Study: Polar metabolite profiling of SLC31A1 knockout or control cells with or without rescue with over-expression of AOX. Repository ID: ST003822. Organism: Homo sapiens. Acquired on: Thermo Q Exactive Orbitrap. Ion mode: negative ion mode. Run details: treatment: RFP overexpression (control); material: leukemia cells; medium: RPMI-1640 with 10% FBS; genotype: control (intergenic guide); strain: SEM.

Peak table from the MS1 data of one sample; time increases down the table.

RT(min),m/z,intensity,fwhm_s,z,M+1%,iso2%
8.72,175.005,5.9e5,4,-,-,-
8.72,106.996,5.9e5,36,-,-,-
8.72,88.988,5.4e5,19,-,-,-
8.72,102.020,4.6e5,30,-,-,-
8.72,489.069,4.2e5,7,-,-,-
8.72,449.075,4.1e5,9,-,-,-
8.72,74.025,3.9e5,24,-,-,-
8.72,110.025,3.3e5,15,-,-,-
8.72,421.062,3.3e5,9,-,-,-
8.72,429.049,3.1e5,7,-,-,-
8.72,302.035,2.6e5,4,-,-,-
8.72,463.110,2.0e5,6,-,-,-
8.72,283.046,1.9e5,4,-,-,-
8.72,317.033,1.5e5,4,-,-,-
8.74,432.128,5.6e5,10,1,14,-
8.74,608.161,3.8e5,12,1,25,-
8.75,86.001,1.2e6,7,-,-,-
8.75,126.003,6.3e5,10,-,-,-
8.75,234.992,4.2e5,4,-,-,-
8.75,391.053,2.5e5,4,-,-,-
8.75,603.084,2.5e5,4,-,-,-
8.75,233.031,2.4e5,4,-,-,-
8.75,229.036,2.2e5,4,-,-,-
8.77,322.022,5.5e5,12,-,-,-
8.77,456.087,4.6e5,9,-,-,-
8.77,361.048,4.3e5,32,-,-,-
8.77,535.075,2.6e5,13,-,-,-
8.77,382.063,2.5e5,4,-,-,-
8.77,361.078,2.4e5,4,-,-,-
8.80,389.013,5.7e5,21,-,-,-
8.80,117.008,4.8e5,15,-,-,-
8.80,437.021,2.9e5,7,-,-,-
8.82,351.022,1.8e5,16,-,-,-
8.82,351.232,6.6e4,9,-,-,-
8.82,182.010,9.5e5,12,-,-,-
8.82,174.779,9.1e5,21,-,-,-
8.82,375.003,7.0e5,18,-,-,-
8.82,253.002,6.1e5,31,-,-,-
8.82,365.037,5.4e5,14,-,-,-
8.82,301.043,4.6e5,10,-,-,-
8.82,271.004,4.4e5,9,-,-,-
8.82,350.049,3.1e5,9,-,-,-
8.82,371.084,3.1e5,4,-,-,-
8.82,369.004,2.5e5,4,-,-,-
8.84,347.044,7.2e5,4,-,-,-
8.84,396.962,6.4e5,9,-,-,-
8.84,257.982,6.1e5,4,1,16,13
8.84,334.047,6.0e5,6,-,-,-
8.84,363.038,4.5e5,6,-,-,-
8.84,337.060,3.5e5,10,-,-,-
8.84,571.000,3.4e5,7,1,25,-
8.84,307.049,3.2e5,6,-,-,-
8.84,381.049,1.7e5,6,-,-,-
8.84,362.039,9.1e4,4,-,-,-
8.85,211.002,1.4e6,24,-,-,-
8.85,229.977,6.3e5,6,-,-,-
8.85,264.073,5.9e5,12,1,3,-
8.85,73.029,5.9e5,10,-,-,-
8.85,72.993,4.2e5,19,-,-,-
8.87,228.994,4.0e5,4,-,-,-
8.87,390.016,3.6e5,4,-,-,-
8.87,451.072,2.5e5,4,-,-,-
8.89,376.006,8.4e4,22,1,32,-
8.90,155.000,7.6e5,6,-,-,-
8.90,272.089,6.8e5,40,-,-,-
8.90,393.014,4.8e5,18,1,8,-
8.90,440.105,4.0e5,10,-,-,-
8.90,354.065,3.5e5,4,-,-,-
8.92,544.070,8.4e4,13,1,27,-
8.92,549.059,8.0e4,28,-,-,-
8.92,335.043,1.4e6,3,-,-,-
8.92,157.014,7.9e5,18,-,-,-
8.92,340.061,5.6e5,19,-,-,-
8.92,311.062,5.0e5,4,-,-,-
8.92,471.071,3.2e5,10,-,-,-
8.95,226.997,3.8e5,4,-,-,-
8.95,366.068,3.0e5,9,-,-,-
8.95,339.960,2.4e5,4,-,-,-
8.95,393.067,2.4e5,4,-,-,-
8.97,131.035,1.2e6,22,-,-,-
8.97,379.089,7.4e5,20,-,-,-
8.97,95.014,6.6e5,15,-,-,-
8.97,332.076,6.3e5,52,-,-,-
8.97,249.061,3.0e5,4,-,-,-
8.99,155.001,1.1e6,6,-,-,-
8.99,838.142,9.7e5,10,-,-,-
8.99,175.271,8.4e5,7,-,-,-
8.99,73.029,5.9e5,16,-,-,-
8.99,334.077,5.6e5,51,-,-,-
8.99,291.084,4.7e5,11,1,3,-
8.99,350.049,3.9e5,12,-,-,-
8.99,345.083,3.4e5,4,-,-,-
8.99,575.108,2.9e5,4,-,-,-
8.99,349.042,2.7e5,4,-,-,-
9.02,80.965,1.0e6,348,-,-,-
9.02,540.053,2.6e5,16,1,10,-
9.02,458.040,2.3e5,18,-,-,-
9.02,246.023,2.3e5,4,-,-,-
9.02,393.096,2.1e5,4,1,7,-
9.04,662.105,5.6e5,9,1,44,-
9.04,506.088,6.8e4,27,-,-,-
9.04,423.079,7.6e5,14,-,-,-
9.04,127.051,6.2e5,10,-,-,-
9.04,161.009,6.2e5,46,-,-,-
9.04,128.007,4.9e5,13,-,-,-
9.04,136.033,4.6e5,22,-,-,-
9.04,138.002,4.0e5,7,-,-,-
9.04,371.084,3.2e5,7,-,-,-
9.04,291.072,2.7e5,6,-,-,-
9.04,246.034,2.0e5,4,-,-,-
9.04,454.156,1.7e5,4,-,-,-
9.06,378.075,7.2e4,25,-,-,-
9.06,431.097,6.9e4,19,-,-,-
9.07,175.042,1.4e6,6,-,-,-
9.07,347.043,8.2e5,3,-,-,-
9.07,335.043,7.9e5,3,-,-,-
9.07,88.004,6.1e5,97,-,-,-
9.07,98.967,5.2e5,44,-,-,-
9.07,178.992,5.1e5,58,-,-,-
9.07,379.069,4.9e5,6,-,-,-
9.07,113.036,4.8e5,7,-,-,-
9.07,261.073,4.5e5,9,-,-,-
9.07,507.080,4.3e5,20,-,-,-
9.07,337.078,3.4e5,8,-,-,-
9.07,301.057,3.3e5,13,-,-,-
9.07,395.084,3.2e5,12,-,-,-
9.07,266.060,2.4e5,4,-,-,-
9.07,255.062,2.3e5,4,-,-,-
9.07,307.049,2.3e5,4,-,-,-
9.07,285.025,2.1e5,4,-,-,-
9.07,427.075,1.9e5,4,-,-,-
9.07,469.082,1.6e5,4,-,-,-
9.09,88.988,5.0e5,19,-,-,-
9.09,211.025,4.2e5,9,-,-,-
9.09,130.015,3.6e5,10,-,-,-
9.09,309.047,2.7e5,33,-,-,-
9.09,114.028,2.7e5,7,-,-,-
9.09,433.062,1.8e5,6,-,-,-
9.12,396.999,4.9e5,11,1,25,-
9.12,407.013,4.4e5,7,-,-,-
9.12,425.095,3.8e5,33,-,-,-
9.12,462.078,2.8e5,18,-,-,-
9.12,137.025,2.6e5,18,-,-,-
9.12,381.068,2.6e5,9,1,19,-
9.12,122.991,2.3e5,7,-,-,-
9.12,522.015,1.6e5,4,-,-,-
9.12,322.981,1.5e5,4,-,-,-
9.12,296.071,1.4e5,4,-,-,-
9.12,231.063,1.3e5,4,-,-,-
9.12,452.104,1.3e5,6,-,-,-
9.14,229.977,9.3e5,9,-,-,-
9.14,309.019,3.5e5,15,1,9,-
9.14,411.105,2.2e5,21,-,-,-
9.14,407.064,1.7e5,5,-,-,-
9.14,182.010,1.1e6,21,-,-,-
9.14,374.042,1.0e6,41,-,-,-
9.14,386.066,7.5e5,15,1,25,-
9.14,188.056,5.8e5,10,-,-,-
9.14,573.032,5.7e5,12,1,39,-
9.14,460.079,4.1e5,18,-,-,-
9.14,441.089,4.1e5,18,-,-,-
9.14,392.053,3.5e5,16,-,-,-
9.14,139.004,3.4e5,22,-,-,-
9.14,223.046,2.6e5,11,-,-,-
9.14,489.069,2.5e5,25,1,16,-
9.14,117.008,2.4e5,18,-,-,-
9.14,529.085,2.2e5,4,-,-,-
9.14,292.040,2.1e5,4,-,-,-
9.14,237.125,1.9e5,4,-,-,-
9.14,349.078,1.8e5,24,-,-,-
9.14,226.018,1.8e5,4,-,-,-
9.14,273.073,1.7e5,7,-,-,-
9.14,302.052,1.6e5,4,-,-,-
9.14,230.067,1.6e5,4,-,-,-
9.14,505.064,1.6e5,18,-,-,-
9.14,327.049,1.6e5,12,-,-,-
9.14,465.092,1.5e5,4,-,-,-
9.14,319.067,1.4e5,4,-,-,-
9.14,384.080,1.4e5,4,-,-,-
9.17,461.075,1.3e6,30,-,-,-
9.17,287.041,5.6e5,8,1,25,-
9.17,219.051,5.5e5,16,-,-,-
9.17,291.036,4.9e5,14,-,-,-
9.17,201.021,4.7e5,25,-,-,-
9.17,361.023,4.5e5,17,-,-,-
9.17,169.015,3.8e5,6,-,-,-
9.17,259.046,3.0e5,31,1,7,-
9.17,279.939,3.0e5,12,-,-,-
9.17,333.068,2.8e5,10,-,-,-
9.17,619.099,2.5e5,13,1,18,-
9.17,365.054,2.2e5,9,-,-,-
9.17,317.033,1.8e5,9,-,-,-
9.17,408.060,1.6e5,13,-,-,-
9.17,389.035,1.5e5,22,-,-,-
9.17,274.057,1.5e5,22,-,-,-
9.17,383.066,1.4e5,4,-,-,-
9.17,322.078,1.3e5,4,-,-,-
9.19,405.068,3.8e5,24,-,-,-
9.19,292.068,6.8e5,17,1,16,-
9.19,145.051,2.4e5,6,-,-,-
